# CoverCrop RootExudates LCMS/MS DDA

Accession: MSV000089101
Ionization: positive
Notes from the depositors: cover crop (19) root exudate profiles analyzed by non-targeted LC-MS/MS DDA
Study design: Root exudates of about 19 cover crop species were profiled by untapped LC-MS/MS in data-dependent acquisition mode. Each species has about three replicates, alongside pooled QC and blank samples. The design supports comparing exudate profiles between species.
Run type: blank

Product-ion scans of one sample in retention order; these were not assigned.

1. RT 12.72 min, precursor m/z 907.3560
BEGIN PEAKS
    m/z 256.9590, Int. 21
    m/z 263.1199, Int. 23
    m/z 369.3736, Int. 21
    m/z 520.9891, Int. 26
    m/z 577.8474, Int. 26
    m/z 625.5081, Int. 25
    m/z 866.9312, Int. 23
    m/z 907.3453, Int. 1000
END PEAKS

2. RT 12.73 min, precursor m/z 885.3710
BEGIN PEAKS
    m/z 649.1572, Int. 24
    m/z 649.2191, Int. 47
    m/z 689.2599, Int. 44
    m/z 767.2783, Int. 68
    m/z 767.3071, Int. 38
    m/z 768.2982, Int. 98
    m/z 803.9707, Int. 39
    m/z 807.3452, Int. 25
    m/z 845.0790, Int. 71
    m/z 885.3698, Int. 1000
END PEAKS

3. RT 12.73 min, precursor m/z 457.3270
BEGIN PEAKS
    m/z 123.0448, Int. 429
    m/z 127.1139, Int. 469
    m/z 132.9303, Int. 714
    m/z 160.9270, Int. 551
    m/z 231.0618, Int. 408
    m/z 261.1247, Int. 1000
    m/z 324.2058, Int. 449
    m/z 376.9826, Int. 490
    m/z 399.1571, Int. 408
    m/z 439.2247, Int. 408
END PEAKS

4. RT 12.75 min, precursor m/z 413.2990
BEGIN PEAKS
    m/z 149.0255, Int. 121
    m/z 200.9533, Int. 75
    m/z 237.1416, Int. 72
    m/z 239.0911, Int. 75
    m/z 274.0266, Int. 72
    m/z 325.1964, Int. 238
    m/z 356.9198, Int. 140
    m/z 369.0840, Int. 109
    m/z 369.1790, Int. 121
    m/z 413.2957, Int. 1000
END PEAKS

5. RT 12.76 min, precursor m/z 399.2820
BEGIN PEAKS
    m/z 90.0931, Int. 650
    m/z 103.0654, Int. 775
    m/z 117.9851, Int. 750
    m/z 187.1062, Int. 825
    m/z 207.1078, Int. 575
    m/z 249.1136, Int. 575
    m/z 253.1483, Int. 1000
    m/z 283.1191, Int. 575
    m/z 301.0779, Int. 775
    m/z 311.1421, Int. 575
END PEAKS

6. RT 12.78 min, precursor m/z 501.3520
BEGIN PEAKS
    m/z 135.0902, Int. 518
    m/z 279.1955, Int. 300
    m/z 295.1777, Int. 1000
    m/z 310.9115, Int. 227
    m/z 321.0297, Int. 227
    m/z 361.1713, Int. 209
    m/z 374.1291, Int. 291
    m/z 387.0912, Int. 236
    m/z 445.2498, Int. 200
    m/z 457.3315, Int. 227
END PEAKS

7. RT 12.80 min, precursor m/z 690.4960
BEGIN PEAKS
    m/z 283.2669, Int. 73
    m/z 294.2791, Int. 66
    m/z 301.0865, Int. 47
    m/z 313.2743, Int. 60
    m/z 338.0396, Int. 51
    m/z 413.2764, Int. 56
    m/z 549.4963, Int. 1000
    m/z 550.4918, Int. 320
    m/z 550.5222, Int. 51
    m/z 575.2858, Int. 47
END PEAKS

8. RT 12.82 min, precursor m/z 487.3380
BEGIN PEAKS
    m/z 135.0770, Int. 461
    m/z 243.0649, Int. 1000
    m/z 261.0574, Int. 615
    m/z 311.9918, Int. 590
    m/z 344.8778, Int. 487
    m/z 370.7303, Int. 487
    m/z 429.1192, Int. 769
    m/z 445.2483, Int. 615
    m/z 447.3236, Int. 461
END PEAKS

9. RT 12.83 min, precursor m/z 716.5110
BEGIN PEAKS
    m/z 395.1194, Int. 38
    m/z 565.5266, Int. 62
    m/z 575.4986, Int. 1000
    m/z 575.5164, Int. 422
    m/z 576.5024, Int. 228
    m/z 576.5303, Int. 232
    m/z 577.5244, Int. 36
    m/z 588.9404, Int. 38
    m/z 632.3864, Int. 89
    m/z 682.9662, Int. 81
END PEAKS

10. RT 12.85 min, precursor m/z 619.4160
BEGIN PEAKS
    m/z 109.1094, Int. 383
    m/z 137.0602, Int. 517
    m/z 185.8859, Int. 417
    m/z 227.0216, Int. 567
    m/z 231.0584, Int. 383
    m/z 277.0996, Int. 433
    m/z 441.2314, Int. 433
    m/z 573.3286, Int. 433
    m/z 579.9588, Int. 550
    m/z 619.4133, Int. 1000
END PEAKS

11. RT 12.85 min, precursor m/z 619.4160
BEGIN PEAKS
    m/z 104.1094, Int. 487
    m/z 181.1584, Int. 744
    m/z 259.1715, Int. 641
    m/z 289.1200, Int. 538
    m/z 303.1561, Int. 615
    m/z 308.2878, Int. 538
    m/z 334.2520, Int. 615
    m/z 423.1192, Int. 923
    m/z 452.0648, Int. 564
    m/z 619.4197, Int. 1000
END PEAKS

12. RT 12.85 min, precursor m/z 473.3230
BEGIN PEAKS
    m/z 189.0168, Int. 385
    m/z 251.0343, Int. 519
    m/z 273.0567, Int. 500
    m/z 288.3512, Int. 769
    m/z 359.1021, Int. 1000
    m/z 370.9863, Int. 365
    m/z 432.3377, Int. 577
    m/z 433.1787, Int. 385
    m/z 446.2484, Int. 519
    m/z 464.5041, Int. 385
END PEAKS

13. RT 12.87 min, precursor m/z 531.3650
BEGIN PEAKS
    m/z 246.0834, Int. 566
    m/z 358.0892, Int. 300
    m/z 375.1691, Int. 483
    m/z 386.2018, Int. 850
    m/z 447.2253, Int. 683
    m/z 459.3722, Int. 417
    m/z 463.7698, Int. 1000
    m/z 471.1858, Int. 300
    m/z 485.2623, Int. 466
END PEAKS

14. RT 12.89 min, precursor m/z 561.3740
BEGIN PEAKS
    m/z 229.0293, Int. 219
    m/z 263.0841, Int. 262
    m/z 269.8809, Int. 210
    m/z 357.1494, Int. 253
    m/z 363.1752, Int. 236
    m/z 384.9797, Int. 323
    m/z 388.2081, Int. 297
    m/z 459.1074, Int. 315
    m/z 473.3503, Int. 253
    m/z 561.3798, Int. 1000
END PEAKS

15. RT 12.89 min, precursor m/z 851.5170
BEGIN PEAKS
    m/z 245.1077, Int. 16
    m/z 422.9816, Int. 12
    m/z 472.9951, Int. 18
    m/z 761.5206, Int. 41
    m/z 761.5549, Int. 13
    m/z 770.9642, Int. 12
    m/z 773.2560, Int. 29
    m/z 822.5298, Int. 12
    m/z 851.5190, Int. 1000
END PEAKS

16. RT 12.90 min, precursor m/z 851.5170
BEGIN PEAKS
    m/z 368.9616, Int. 13
    m/z 423.7765, Int. 13
    m/z 450.9923, Int. 21
    m/z 453.8855, Int. 11
    m/z 479.2483, Int. 11
    m/z 510.7672, Int. 12
    m/z 684.5016, Int. 11
    m/z 715.4942, Int. 11
    m/z 805.5387, Int. 11
    m/z 851.5112, Int. 1000
END PEAKS

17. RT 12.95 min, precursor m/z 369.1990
BEGIN PEAKS
    m/z 109.1040, Int. 973
    m/z 151.0786, Int. 1000
    m/z 155.0339, Int. 595
    m/z 183.0034, Int. 946
    m/z 192.0894, Int. 595
    m/z 250.1661, Int. 757
    m/z 253.1004, Int. 568
    m/z 278.1573, Int. 730
    m/z 296.1551, Int. 622
    m/z 323.2146, Int. 676
END PEAKS

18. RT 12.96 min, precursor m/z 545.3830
BEGIN PEAKS
    m/z 176.0302, Int. 769
    m/z 317.1211, Int. 769
    m/z 336.2882, Int. 731
    m/z 379.1926, Int. 769
    m/z 415.2405, Int. 769
    m/z 464.1794, Int. 961
    m/z 488.4221, Int. 1000
    m/z 498.3612, Int. 769
    m/z 500.1275, Int. 923
    m/z 500.4485, Int. 807
END PEAKS

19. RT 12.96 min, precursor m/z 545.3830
BEGIN PEAKS
    m/z 142.9060, Int. 383
    m/z 256.8229, Int. 468
    m/z 269.1356, Int. 702
    m/z 301.1461, Int. 383
    m/z 302.2618, Int. 1000
    m/z 314.2754, Int. 489
    m/z 319.1860, Int. 553
    m/z 369.2256, Int. 489
    m/z 390.1237, Int. 532
    m/z 516.4150, Int. 575
END PEAKS

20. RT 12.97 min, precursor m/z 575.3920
BEGIN PEAKS
    m/z 109.1009, Int. 559
    m/z 137.1292, Int. 1000
    m/z 212.9740, Int. 618
    m/z 259.0845, Int. 529
    m/z 335.1890, Int. 588
    m/z 348.2374, Int. 559
    m/z 357.1458, Int. 706
    m/z 377.3237, Int. 618
    m/z 446.9713, Int. 647
    m/z 472.3044, Int. 618
END PEAKS

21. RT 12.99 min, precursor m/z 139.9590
BEGIN PEAKS
    m/z 57.9332, Int. 41
    m/z 62.9619, Int. 41
    m/z 69.0328, Int. 46
    m/z 80.9740, Int. 281
    m/z 81.0591, Int. 55
    m/z 98.9633, Int. 41
    m/z 98.9795, Int. 143
    m/z 100.0765, Int. 1000
    m/z 100.9927, Int. 69
    m/z 115.0592, Int. 67
END PEAKS

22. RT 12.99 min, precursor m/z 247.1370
BEGIN PEAKS
    m/z 79.0606, Int. 50
    m/z 83.0602, Int. 94
    m/z 124.0868, Int. 1000
    m/z 141.0127, Int. 96
    m/z 146.1017, Int. 63
    m/z 148.0801, Int. 81
    m/z 148.0886, Int. 96
    m/z 148.0984, Int. 121
    m/z 165.1142, Int. 64
    m/z 215.1852, Int. 64
END PEAKS

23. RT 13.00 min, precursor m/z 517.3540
BEGIN PEAKS
    m/z 85.1042, Int. 500
    m/z 153.0918, Int. 435
    m/z 193.0892, Int. 522
    m/z 283.1922, Int. 1000
    m/z 335.1362, Int. 565
    m/z 349.1825, Int. 457
    m/z 363.1642, Int. 522
    m/z 365.2273, Int. 783
    m/z 476.3234, Int. 457
    m/z 508.6710, Int. 609
END PEAKS

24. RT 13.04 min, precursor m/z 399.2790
BEGIN PEAKS
    m/z 74.0445, Int. 500
    m/z 133.1126, Int. 1000
    m/z 138.0654, Int. 667
    m/z 169.0474, Int. 917
    m/z 207.0990, Int. 528
    m/z 237.0459, Int. 917
    m/z 282.8150, Int. 500
    m/z 283.2469, Int. 556
    m/z 316.1521, Int. 1000
    m/z 383.2253, Int. 667
END PEAKS

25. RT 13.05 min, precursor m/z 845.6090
BEGIN PEAKS
    m/z 204.1513, Int. 58
    m/z 233.1260, Int. 48
    m/z 321.1791, Int. 83
    m/z 387.0255, Int. 48
    m/z 393.0976, Int. 53
    m/z 608.3549, Int. 118
    m/z 617.9431, Int. 60
    m/z 804.9431, Int. 60
    m/z 843.5544, Int. 58
    m/z 845.5994, Int. 1000
END PEAKS

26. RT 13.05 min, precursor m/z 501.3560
BEGIN PEAKS
    m/z 131.9902, Int. 487
    m/z 167.0433, Int. 513
    m/z 179.0432, Int. 552
    m/z 277.1617, Int. 923
    m/z 295.1604, Int. 539
    m/z 296.1773, Int. 769
    m/z 350.0515, Int. 513
    m/z 414.3172, Int. 1000
    m/z 474.2360, Int. 693
    m/z 484.2846, Int. 513
END PEAKS

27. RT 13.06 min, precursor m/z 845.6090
BEGIN PEAKS
    m/z 343.0969, Int. 34
    m/z 532.0610, Int. 34
    m/z 608.3340, Int. 79
    m/z 687.6437, Int. 69
    m/z 715.5482, Int. 65
    m/z 845.6105, Int. 1000
END PEAKS

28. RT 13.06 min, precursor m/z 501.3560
BEGIN PEAKS
    m/z 121.0363, Int. 98
    m/z 135.0771, Int. 68
    m/z 221.0401, Int. 267
    m/z 295.1764, Int. 536
    m/z 379.2573, Int. 90
    m/z 396.7812, Int. 68
    m/z 461.3839, Int. 68
    m/z 473.3029, Int. 75
    m/z 501.3612, Int. 1000
END PEAKS

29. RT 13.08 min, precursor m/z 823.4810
BEGIN PEAKS
    m/z 274.9680, Int. 21
    m/z 283.1845, Int. 21
    m/z 489.3699, Int. 22
    m/z 533.3956, Int. 21
    m/z 544.9296, Int. 23
    m/z 574.1716, Int. 25
    m/z 629.3864, Int. 22
    m/z 742.8940, Int. 23
    m/z 744.5599, Int. 33
    m/z 823.4847, Int. 1000
END PEAKS

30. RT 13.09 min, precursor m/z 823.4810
BEGIN PEAKS
    m/z 260.0551, Int. 41
    m/z 353.3270, Int. 32
    m/z 375.0723, Int. 30
    m/z 475.1795, Int. 43
    m/z 523.1973, Int. 30
    m/z 537.5015, Int. 73
    m/z 624.3733, Int. 33
    m/z 732.4656, Int. 44
    m/z 788.6000, Int. 40
    m/z 823.4857, Int. 1000
END PEAKS

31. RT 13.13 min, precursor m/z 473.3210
BEGIN PEAKS
    m/z 162.9092, Int. 667
    m/z 163.1063, Int. 556
    m/z 189.0089, Int. 750
    m/z 285.2331, Int. 917
    m/z 417.0428, Int. 584
    m/z 446.2470, Int. 1000
    m/z 456.3360, Int. 834
END PEAKS

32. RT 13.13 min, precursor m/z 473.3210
BEGIN PEAKS
    m/z 283.8345, Int. 429
    m/z 287.7878, Int. 524
    m/z 289.0982, Int. 1000
    m/z 301.2374, Int. 452
    m/z 381.0740, Int. 500
    m/z 391.9780, Int. 762
    m/z 433.2571, Int. 547
    m/z 447.2590, Int. 500
END PEAKS

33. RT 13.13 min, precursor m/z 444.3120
BEGIN PEAKS
    m/z 172.0655, Int. 447
    m/z 223.1338, Int. 1000
    m/z 268.1268, Int. 596
    m/z 282.1489, Int. 851
    m/z 321.1666, Int. 447
    m/z 341.0314, Int. 893
    m/z 370.2500, Int. 745
    m/z 383.0210, Int. 426
    m/z 403.1224, Int. 702
    m/z 403.2862, Int. 468
END PEAKS

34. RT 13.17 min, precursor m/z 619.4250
BEGIN PEAKS
    m/z 294.1911, Int. 359
    m/z 304.2269, Int. 378
    m/z 415.1018, Int. 624
    m/z 504.1491, Int. 435
    m/z 537.9747, Int. 511
    m/z 576.1010, Int. 416
    m/z 619.4165, Int. 1000
END PEAKS

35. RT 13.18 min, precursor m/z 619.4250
BEGIN PEAKS
    m/z 221.1207, Int. 723
    m/z 315.0251, Int. 532
    m/z 538.9579, Int. 383
    m/z 563.1888, Int. 426
    m/z 573.3716, Int. 1000
    m/z 579.3212, Int. 447
    m/z 601.4321, Int. 404
END PEAKS

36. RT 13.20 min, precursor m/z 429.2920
BEGIN PEAKS
    m/z 194.0586, Int. 719
    m/z 221.1121, Int. 813
    m/z 235.1620, Int. 562
    m/z 261.0487, Int. 781
    m/z 341.0325, Int. 1000
    m/z 383.2194, Int. 625
    m/z 385.2876, Int. 656
END PEAKS

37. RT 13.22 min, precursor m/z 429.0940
BEGIN PEAKS
    m/z 82.9430, Int. 229
    m/z 116.0879, Int. 178
    m/z 147.0741, Int. 1000
    m/z 150.0570, Int. 153
    m/z 201.1370, Int. 577
    m/z 247.1740, Int. 237
    m/z 341.0089, Int. 263
    m/z 341.2668, Int. 212
    m/z 357.1408, Int. 280
    m/z 401.3442, Int. 161
END PEAKS

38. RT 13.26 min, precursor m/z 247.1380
BEGIN PEAKS
    m/z 62.9855, Int. 101
    m/z 77.0366, Int. 90
    m/z 124.0803, Int. 262
    m/z 124.0895, Int. 1000
    m/z 148.0857, Int. 69
    m/z 148.0914, Int. 85
    m/z 179.0161, Int. 124
    m/z 201.0494, Int. 136
    m/z 207.0452, Int. 69
    m/z 219.0611, Int. 72
END PEAKS

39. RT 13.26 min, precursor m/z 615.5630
BEGIN PEAKS
    m/z 147.1183, Int. 477
    m/z 177.0266, Int. 432
    m/z 180.9040, Int. 477
    m/z 274.0743, Int. 886
    m/z 433.2237, Int. 1000
    m/z 449.2585, Int. 455
    m/z 597.4467, Int. 614
END PEAKS

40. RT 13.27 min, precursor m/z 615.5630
BEGIN PEAKS
    m/z 89.0605, Int. 528
    m/z 177.1177, Int. 1000
    m/z 198.1365, Int. 500
    m/z 301.0919, Int. 555
    m/z 371.2060, Int. 500
    m/z 393.2331, Int. 555
    m/z 570.3822, Int. 555
END PEAKS

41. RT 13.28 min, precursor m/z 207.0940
BEGIN PEAKS
    m/z 83.0607, Int. 360
    m/z 93.0316, Int. 86
    m/z 97.9562, Int. 98
    m/z 124.0816, Int. 122
    m/z 124.0905, Int. 333
    m/z 124.9703, Int. 131
    m/z 148.0900, Int. 1000
    m/z 150.0946, Int. 86
    m/z 165.1133, Int. 125
    m/z 181.1021, Int. 77
END PEAKS

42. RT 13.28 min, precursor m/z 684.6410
BEGIN PEAKS
    m/z 264.2751, Int. 132
    m/z 384.3894, Int. 239
    m/z 618.6215, Int. 211
    m/z 630.6479, Int. 194
    m/z 649.6221, Int. 169
    m/z 666.6247, Int. 320
    m/z 666.6437, Int. 428
    m/z 667.6494, Int. 1000
    m/z 667.7806, Int. 129
    m/z 684.6508, Int. 256
END PEAKS

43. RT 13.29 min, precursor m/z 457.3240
BEGIN PEAKS
    m/z 141.1346, Int. 735
    m/z 234.0454, Int. 229
    m/z 276.1171, Int. 229
    m/z 277.1762, Int. 301
    m/z 315.1674, Int. 350
    m/z 335.8283, Int. 217
    m/z 416.9735, Int. 325
    m/z 417.3620, Int. 217
    m/z 457.3178, Int. 1000
END PEAKS

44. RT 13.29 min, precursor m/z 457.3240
BEGIN PEAKS
    m/z 156.1920, Int. 769
    m/z 170.0257, Int. 692
    m/z 175.0503, Int. 884
    m/z 180.0584, Int. 692
    m/z 189.0783, Int. 1000
    m/z 217.1668, Int. 884
    m/z 288.2661, Int. 923
    m/z 397.2722, Int. 730
    m/z 417.3245, Int. 808
    m/z 424.2388, Int. 846
END PEAKS

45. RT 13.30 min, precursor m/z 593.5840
BEGIN PEAKS
    m/z 153.0962, Int. 167
    m/z 309.3242, Int. 478
    m/z 310.3077, Int. 414
    m/z 310.3167, Int. 1000
    m/z 310.3349, Int. 151
    m/z 311.3183, Int. 246
    m/z 327.3319, Int. 270
    m/z 327.3431, Int. 536
    m/z 328.3463, Int. 127
    m/z 328.3575, Int. 105
END PEAKS

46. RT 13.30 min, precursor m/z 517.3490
BEGIN PEAKS
    m/z 90.9791, Int. 468
    m/z 119.0508, Int. 660
    m/z 122.9985, Int. 575
    m/z 211.0723, Int. 575
    m/z 348.2236, Int. 1000
    m/z 399.2994, Int. 426
    m/z 477.2693, Int. 447
    m/z 477.3326, Int. 426
    m/z 501.2448, Int. 468
    m/z 515.3500, Int. 830
END PEAKS

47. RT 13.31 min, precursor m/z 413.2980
BEGIN PEAKS
    m/z 161.1306, Int. 771
    m/z 162.0886, Int. 514
    m/z 208.1068, Int. 1000
    m/z 293.1487, Int. 943
    m/z 319.2289, Int. 571
    m/z 335.1541, Int. 829
    m/z 355.8840, Int. 571
    m/z 395.1855, Int. 514
END PEAKS

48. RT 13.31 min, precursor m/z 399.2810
BEGIN PEAKS
    m/z 101.0646, Int. 1000
    m/z 135.1242, Int. 560
    m/z 143.0097, Int. 420
    m/z 183.1014, Int. 480
    m/z 187.0585, Int. 440
    m/z 189.0220, Int. 520
    m/z 254.1215, Int. 660
    m/z 311.2508, Int. 480
    m/z 390.2828, Int. 480
    m/z 392.7280, Int. 480
END PEAKS

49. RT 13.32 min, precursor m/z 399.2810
BEGIN PEAKS
    m/z 123.0545, Int. 237
    m/z 157.1024, Int. 123
    m/z 163.0799, Int. 93
    m/z 208.1024, Int. 93
    m/z 303.2325, Int. 144
    m/z 329.0453, Int. 108
    m/z 358.1560, Int. 103
    m/z 399.2832, Int. 1000
END PEAKS

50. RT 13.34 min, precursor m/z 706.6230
BEGIN PEAKS
    m/z 119.0759, Int. 37
    m/z 177.1137, Int. 36
    m/z 257.3132, Int. 40
    m/z 441.3180, Int. 34
    m/z 514.9533, Int. 53
    m/z 607.3741, Int. 34
    m/z 663.4702, Int. 67
    m/z 667.0015, Int. 60
    m/z 678.4138, Int. 37
    m/z 706.6316, Int. 1000
END PEAKS

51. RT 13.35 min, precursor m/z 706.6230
BEGIN PEAKS
    m/z 441.2979, Int. 100
    m/z 608.3784, Int. 100
    m/z 663.4707, Int. 117
    m/z 668.8478, Int. 106
    m/z 706.6246, Int. 1000
END PEAKS

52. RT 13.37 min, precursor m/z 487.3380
BEGIN PEAKS
    m/z 80.9513, Int. 416
    m/z 189.1675, Int. 247
    m/z 216.0245, Int. 273
    m/z 226.9713, Int. 455
    m/z 232.1244, Int. 247
    m/z 303.1935, Int. 1000
    m/z 445.9594, Int. 247
END PEAKS

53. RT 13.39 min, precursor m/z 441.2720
BEGIN PEAKS
    m/z 110.0376, Int. 384
    m/z 168.1496, Int. 575
    m/z 187.0694, Int. 384
    m/z 229.2050, Int. 511
    m/z 238.1170, Int. 746
    m/z 315.1664, Int. 1000
    m/z 315.2017, Int. 469
    m/z 400.9858, Int. 511
    m/z 424.2675, Int. 469
    m/z 424.3645, Int. 575
END PEAKS

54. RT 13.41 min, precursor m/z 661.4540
BEGIN PEAKS
    m/z 131.1118, Int. 538
    m/z 312.2946, Int. 462
    m/z 357.8083, Int. 462
    m/z 453.2943, Int. 1000
    m/z 468.3627, Int. 462
    m/z 616.6300, Int. 872
END PEAKS

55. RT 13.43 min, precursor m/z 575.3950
BEGIN PEAKS
    m/z 89.0580, Int. 622
    m/z 263.1558, Int. 703
    m/z 307.2291, Int. 514
    m/z 309.3343, Int. 541
    m/z 313.2227, Int. 1000
    m/z 399.4868, Int. 486
    m/z 424.0077, Int. 595
    m/z 487.2211, Int. 567
    m/z 516.2913, Int. 486
    m/z 524.3590, Int. 567
END PEAKS

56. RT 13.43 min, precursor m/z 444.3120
BEGIN PEAKS
    m/z 91.0518, Int. 586
    m/z 107.0489, Int. 345
    m/z 193.1808, Int. 862
    m/z 222.0938, Int. 310
    m/z 243.0645, Int. 345
    m/z 271.1668, Int. 362
    m/z 341.0181, Int. 414
    m/z 404.3282, Int. 397
    m/z 415.1846, Int. 483
    m/z 427.1993, Int. 1000
END PEAKS

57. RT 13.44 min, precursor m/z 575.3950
BEGIN PEAKS
    m/z 83.0828, Int. 545
    m/z 233.2233, Int. 848
    m/z 249.1534, Int. 667
    m/z 261.1445, Int. 606
    m/z 263.1327, Int. 818
    m/z 476.7643, Int. 1000
    m/z 512.2460, Int. 606
    m/z 520.4429, Int. 758
END PEAKS

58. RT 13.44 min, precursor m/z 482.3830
BEGIN PEAKS
    m/z 90.0413, Int. 40
    m/z 90.0650, Int. 91
    m/z 133.0828, Int. 131
    m/z 191.1821, Int. 39
    m/z 195.1252, Int. 37
    m/z 269.0894, Int. 46
    m/z 315.1443, Int. 77
    m/z 427.3333, Int. 48
    m/z 441.2995, Int. 1000
    m/z 442.3015, Int. 571
END PEAKS

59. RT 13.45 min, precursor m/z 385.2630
BEGIN PEAKS
    m/z 105.0719, Int. 743
    m/z 109.0988, Int. 543
    m/z 116.0593, Int. 1000
    m/z 123.0419, Int. 514
    m/z 137.0596, Int. 514
    m/z 191.1080, Int. 572
    m/z 195.0988, Int. 572
    m/z 254.0876, Int. 886
    m/z 277.1404, Int. 600
    m/z 286.2324, Int. 686
END PEAKS

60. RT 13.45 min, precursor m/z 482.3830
BEGIN PEAKS
    m/z 171.0163, Int. 53
    m/z 177.1102, Int. 23
    m/z 255.2532, Int. 26
    m/z 283.1725, Int. 22
    m/z 291.1823, Int. 18
    m/z 315.1602, Int. 142
    m/z 432.8957, Int. 19
    m/z 441.2968, Int. 1000
    m/z 442.2850, Int. 72
    m/z 442.3016, Int. 239
END PEAKS

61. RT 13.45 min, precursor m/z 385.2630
BEGIN PEAKS
    m/z 148.0632, Int. 741
    m/z 225.1146, Int. 741
    m/z 234.1550, Int. 852
    m/z 297.1689, Int. 1000
    m/z 325.1949, Int. 889
END PEAKS

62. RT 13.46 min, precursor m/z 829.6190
BEGIN PEAKS
    m/z 157.1254, Int. 13
    m/z 301.2926, Int. 11
    m/z 309.2844, Int. 15
    m/z 502.4087, Int. 11
    m/z 571.4702, Int. 13
    m/z 576.4547, Int. 14
    m/z 607.2520, Int. 16
    m/z 746.4481, Int. 11
    m/z 801.4710, Int. 12
    m/z 829.6192, Int. 1000
END PEAKS

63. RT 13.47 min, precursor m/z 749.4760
BEGIN PEAKS
    m/z 422.2965, Int. 55
    m/z 648.8464, Int. 51
    m/z 703.4946, Int. 217
    m/z 749.4774, Int. 1000
END PEAKS

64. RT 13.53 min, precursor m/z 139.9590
BEGIN PEAKS
    m/z 56.0494, Int. 42
    m/z 57.9431, Int. 60
    m/z 70.0609, Int. 48
    m/z 80.9717, Int. 44
    m/z 80.9777, Int. 231
    m/z 82.0715, Int. 65
    m/z 98.9829, Int. 119
    m/z 98.9939, Int. 42
    m/z 100.0764, Int. 1000
END PEAKS

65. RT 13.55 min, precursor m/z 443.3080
BEGIN PEAKS
    m/z 109.9979, Int. 1000
END PEAKS

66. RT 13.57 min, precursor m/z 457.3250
BEGIN PEAKS
    m/z 114.1342, Int. 305
    m/z 135.0778, Int. 1000
    m/z 136.0816, Int. 356
    m/z 177.0422, Int. 339
    m/z 356.2833, Int. 373
    m/z 421.3645, Int. 339
    m/z 439.2814, Int. 356
    m/z 448.7427, Int. 373
END PEAKS

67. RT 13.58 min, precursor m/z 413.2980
BEGIN PEAKS
    m/z 100.1187, Int. 1000
    m/z 113.1157, Int. 584
    m/z 135.1115, Int. 611
    m/z 189.0521, Int. 611
    m/z 217.1170, Int. 556
    m/z 262.0817, Int. 611
    m/z 311.1108, Int. 528
    m/z 355.1568, Int. 917
    m/z 372.2892, Int. 500
    m/z 407.0171, Int. 667
END PEAKS

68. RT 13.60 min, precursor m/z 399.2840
BEGIN PEAKS
    m/z 83.0862, Int. 690
    m/z 88.0775, Int. 690
    m/z 122.1023, Int. 759
    m/z 151.0720, Int. 655
    m/z 165.0534, Int. 827
    m/z 165.0882, Int. 862
    m/z 187.1055, Int. 759
    m/z 210.0480, Int. 1000
    m/z 229.1506, Int. 655
    m/z 299.1784, Int. 862
END PEAKS

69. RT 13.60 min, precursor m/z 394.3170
BEGIN PEAKS
    m/z 106.0674, Int. 488
    m/z 133.0861, Int. 1000
    m/z 195.1159, Int. 585
    m/z 281.1417, Int. 536
    m/z 291.1251, Int. 463
    m/z 321.1294, Int. 488
    m/z 376.3401, Int. 439
END PEAKS

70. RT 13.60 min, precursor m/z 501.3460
BEGIN PEAKS
    m/z 117.0734, Int. 219
    m/z 135.0790, Int. 135
    m/z 165.0278, Int. 107
    m/z 178.1115, Int. 107
    m/z 277.1664, Int. 354
    m/z 295.1788, Int. 1000
    m/z 301.7359, Int. 101
END PEAKS

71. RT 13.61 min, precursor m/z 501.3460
BEGIN PEAKS
    m/z 121.0621, Int. 194
    m/z 135.0861, Int. 433
    m/z 141.0772, Int. 323
    m/z 143.0936, Int. 194
    m/z 277.1612, Int. 564
    m/z 278.1806, Int. 363
    m/z 295.1751, Int. 1000
    m/z 455.3419, Int. 339
    m/z 460.2068, Int. 145
    m/z 492.7384, Int. 161
END PEAKS

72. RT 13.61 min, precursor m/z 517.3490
BEGIN PEAKS
    m/z 251.1555, Int. 349
    m/z 263.2833, Int. 332
    m/z 281.0493, Int. 299
    m/z 311.2669, Int. 366
    m/z 375.1819, Int. 299
    m/z 473.1183, Int. 332
    m/z 480.2855, Int. 465
    m/z 517.3481, Int. 1000
END PEAKS

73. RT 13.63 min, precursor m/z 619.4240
BEGIN PEAKS
    m/z 135.0793, Int. 652
    m/z 173.1372, Int. 1000
    m/z 428.3558, Int. 804
    m/z 529.3270, Int. 456
    m/z 537.9512, Int. 522
    m/z 577.4262, Int. 500
END PEAKS

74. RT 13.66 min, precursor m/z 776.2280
BEGIN PEAKS
    m/z 223.0653, Int. 250
    m/z 281.0522, Int. 434
    m/z 341.0171, Int. 202
    m/z 355.0712, Int. 1000
    m/z 356.0798, Int. 183
    m/z 371.1023, Int. 805
    m/z 372.1010, Int. 246
    m/z 429.0897, Int. 671
    m/z 445.1221, Int. 324
    m/z 503.1007, Int. 182
END PEAKS

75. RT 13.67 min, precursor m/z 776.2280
BEGIN PEAKS
    m/z 223.0648, Int. 173
    m/z 281.0504, Int. 353
    m/z 297.0837, Int. 159
    m/z 355.0707, Int. 826
    m/z 356.0717, Int. 149
    m/z 371.1014, Int. 1000
    m/z 372.1032, Int. 226
    m/z 429.0908, Int. 410
    m/z 445.1205, Int. 356
    m/z 503.1049, Int. 150
END PEAKS

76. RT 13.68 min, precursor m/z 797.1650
BEGIN PEAKS
    m/z 398.2073, Int. 60
    m/z 583.2556, Int. 49
    m/z 641.4072, Int. 69
    m/z 704.4630, Int. 66
    m/z 751.7103, Int. 74
    m/z 775.6688, Int. 60
    m/z 797.1579, Int. 1000
END PEAKS

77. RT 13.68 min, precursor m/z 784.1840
BEGIN PEAKS
    m/z 244.1675, Int. 9
    m/z 360.0682, Int. 12
    m/z 409.2867, Int. 9
    m/z 483.3683, Int. 11
    m/z 520.3993, Int. 9
    m/z 531.5526, Int. 18
    m/z 631.7670, Int. 11
    m/z 702.9749, Int. 12
    m/z 744.5689, Int. 11
    m/z 784.1874, Int. 1000
END PEAKS

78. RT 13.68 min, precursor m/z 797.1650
BEGIN PEAKS
    m/z 107.0940, Int. 68
    m/z 348.7759, Int. 32
    m/z 443.1793, Int. 31
    m/z 497.2505, Int. 42
    m/z 553.4779, Int. 41
    m/z 569.3906, Int. 48
    m/z 797.1699, Int. 1000
END PEAKS

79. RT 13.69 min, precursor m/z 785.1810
BEGIN PEAKS
    m/z 283.0547, Int. 22
    m/z 360.0730, Int. 17
    m/z 497.2466, Int. 38
    m/z 503.5161, Int. 22
    m/z 521.9999, Int. 17
    m/z 588.5032, Int. 19
    m/z 785.1921, Int. 1000
END PEAKS

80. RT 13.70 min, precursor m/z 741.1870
BEGIN PEAKS
    m/z 149.0469, Int. 95
    m/z 221.0892, Int. 193
    m/z 281.0529, Int. 1000
    m/z 326.9658, Int. 343
    m/z 341.0199, Int. 333
    m/z 355.0706, Int. 118
    m/z 415.0298, Int. 178
    m/z 429.0936, Int. 97
    m/z 429.1122, Int. 135
    m/z 503.1124, Int. 206
END PEAKS

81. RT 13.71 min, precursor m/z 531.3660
BEGIN PEAKS
    m/z 179.0262, Int. 883
    m/z 192.1138, Int. 442
    m/z 236.1146, Int. 558
    m/z 339.6784, Int. 419
    m/z 431.1467, Int. 651
    m/z 448.9915, Int. 1000
END PEAKS

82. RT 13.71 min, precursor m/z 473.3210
BEGIN PEAKS
    m/z 123.1182, Int. 792
    m/z 203.1068, Int. 1000
    m/z 205.0856, Int. 1000
    m/z 306.1303, Int. 750
    m/z 415.0273, Int. 750
    m/z 446.2398, Int. 875
END PEAKS

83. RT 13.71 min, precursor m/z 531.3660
BEGIN PEAKS
    m/z 89.0559, Int. 439
    m/z 91.0596, Int. 1000
    m/z 135.0844, Int. 585
    m/z 275.2900, Int. 683
    m/z 327.0734, Int. 927
    m/z 330.2523, Int. 830
    m/z 459.3759, Int. 634
    m/z 484.2957, Int. 512
END PEAKS

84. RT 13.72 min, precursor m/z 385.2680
BEGIN PEAKS
    m/z 99.0391, Int. 234
    m/z 136.0892, Int. 170
    m/z 160.9880, Int. 291
    m/z 174.1436, Int. 149
    m/z 207.0984, Int. 142
    m/z 217.1685, Int. 1000
    m/z 240.1517, Int. 128
    m/z 273.1141, Int. 128
    m/z 333.2098, Int. 234
END PEAKS

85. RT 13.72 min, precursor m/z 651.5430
BEGIN PEAKS
    m/z 64.9831, Int. 47
    m/z 121.1076, Int. 53
    m/z 147.1185, Int. 80
    m/z 165.1715, Int. 35
    m/z 281.2539, Int. 41
    m/z 513.7131, Int. 150
    m/z 623.3624, Int. 43
    m/z 651.5513, Int. 1000
END PEAKS

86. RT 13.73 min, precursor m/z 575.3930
BEGIN PEAKS
    m/z 133.0898, Int. 1000
    m/z 165.0909, Int. 839
    m/z 320.1628, Int. 581
    m/z 361.1401, Int. 677
    m/z 365.1849, Int. 968
END PEAKS

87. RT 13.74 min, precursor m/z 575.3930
BEGIN PEAKS
    m/z 131.0839, Int. 571
    m/z 133.0941, Int. 600
    m/z 218.0992, Int. 514
    m/z 281.0465, Int. 629
    m/z 320.8616, Int. 829
    m/z 416.2181, Int. 857
    m/z 547.3757, Int. 1000
END PEAKS

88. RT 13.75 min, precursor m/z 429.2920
BEGIN PEAKS
    m/z 127.0763, Int. 403
    m/z 139.0408, Int. 358
    m/z 251.2334, Int. 284
    m/z 261.1289, Int. 388
    m/z 341.0426, Int. 1000
    m/z 387.9598, Int. 284
    m/z 426.9647, Int. 284
END PEAKS

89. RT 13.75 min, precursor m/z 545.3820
BEGIN PEAKS
    m/z 228.1609, Int. 1000
    m/z 307.2028, Int. 486
    m/z 311.2984, Int. 514
    m/z 344.2675, Int. 675
    m/z 413.3034, Int. 648
    m/z 500.3103, Int. 540
END PEAKS

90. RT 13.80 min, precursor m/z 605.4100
BEGIN PEAKS
    m/z 519.4023, Int. 1000
    m/z 531.4340, Int. 750
    m/z 545.1976, Int. 857
    m/z 545.5582, Int. 678
END PEAKS

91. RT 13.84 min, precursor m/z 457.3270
BEGIN PEAKS
    m/z 134.0784, Int. 861
    m/z 150.0511, Int. 611
    m/z 277.1569, Int. 667
    m/z 286.1828, Int. 1000
    m/z 295.1753, Int. 1000
END PEAKS

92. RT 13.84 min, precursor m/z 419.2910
BEGIN PEAKS
    m/z 71.0865, Int. 43
    m/z 89.0637, Int. 77
    m/z 149.0259, Int. 1000
    m/z 150.0322, Int. 191
    m/z 203.1094, Int. 39
    m/z 317.0783, Int. 58
    m/z 376.2636, Int. 39
    m/z 385.1473, Int. 168
    m/z 419.2878, Int. 43
END PEAKS

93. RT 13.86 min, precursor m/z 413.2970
BEGIN PEAKS
    m/z 132.0926, Int. 952
    m/z 295.1596, Int. 857
    m/z 300.2241, Int. 857
    m/z 309.2734, Int. 1000
    m/z 317.1960, Int. 904
    m/z 368.1524, Int. 952
    m/z 373.2625, Int. 952
    m/z 410.6675, Int. 952
END PEAKS

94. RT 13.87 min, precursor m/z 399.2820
BEGIN PEAKS
    m/z 132.0820, Int. 793
    m/z 150.0779, Int. 655
    m/z 150.1309, Int. 1000
    m/z 217.1066, Int. 793
    m/z 227.0867, Int. 655
    m/z 381.2170, Int. 621
END PEAKS

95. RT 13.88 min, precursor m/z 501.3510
BEGIN PEAKS
    m/z 135.0872, Int. 525
    m/z 165.0345, Int. 214
    m/z 226.1477, Int. 300
    m/z 295.1704, Int. 1000
    m/z 295.1840, Int. 578
    m/z 300.2875, Int. 214
    m/z 443.2533, Int. 439
    m/z 460.9550, Int. 246
    m/z 501.3471, Int. 782
END PEAKS

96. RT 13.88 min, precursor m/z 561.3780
BEGIN PEAKS
    m/z 267.1591, Int. 778
    m/z 279.1586, Int. 814
    m/z 294.2300, Int. 740
    m/z 307.9637, Int. 666
    m/z 439.8108, Int. 704
    m/z 481.3307, Int. 1000
END PEAKS

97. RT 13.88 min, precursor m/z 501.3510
BEGIN PEAKS
    m/z 131.0825, Int. 234
    m/z 135.0800, Int. 152
    m/z 143.0942, Int. 152
    m/z 161.0960, Int. 103
    m/z 165.0441, Int. 228
    m/z 277.1603, Int. 152
    m/z 278.1666, Int. 98
    m/z 295.1755, Int. 1000
    m/z 335.8159, Int. 158
    m/z 379.7975, Int. 114
END PEAKS

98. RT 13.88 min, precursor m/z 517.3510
BEGIN PEAKS
    m/z 161.1338, Int. 778
    m/z 225.0471, Int. 528
    m/z 399.1792, Int. 1000
    m/z 463.2408, Int. 500
END PEAKS

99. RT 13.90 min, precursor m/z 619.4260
BEGIN PEAKS
    m/z 139.1036, Int. 800
    m/z 177.1192, Int. 633
    m/z 223.1335, Int. 666
    m/z 239.1510, Int. 600
    m/z 400.9280, Int. 833
    m/z 445.2469, Int. 767
    m/z 460.9183, Int. 833
    m/z 494.8451, Int. 1000
    m/z 577.5376, Int. 800
END PEAKS

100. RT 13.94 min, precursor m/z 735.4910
BEGIN PEAKS
    m/z 135.1257, Int. 694
    m/z 295.1802, Int. 400
    m/z 306.2519, Int. 400
    m/z 321.0496, Int. 240
    m/z 455.3869, Int. 1000
    m/z 541.3807, Int. 373
    m/z 572.7914, Int. 413
    m/z 690.3983, Int. 427
END PEAKS
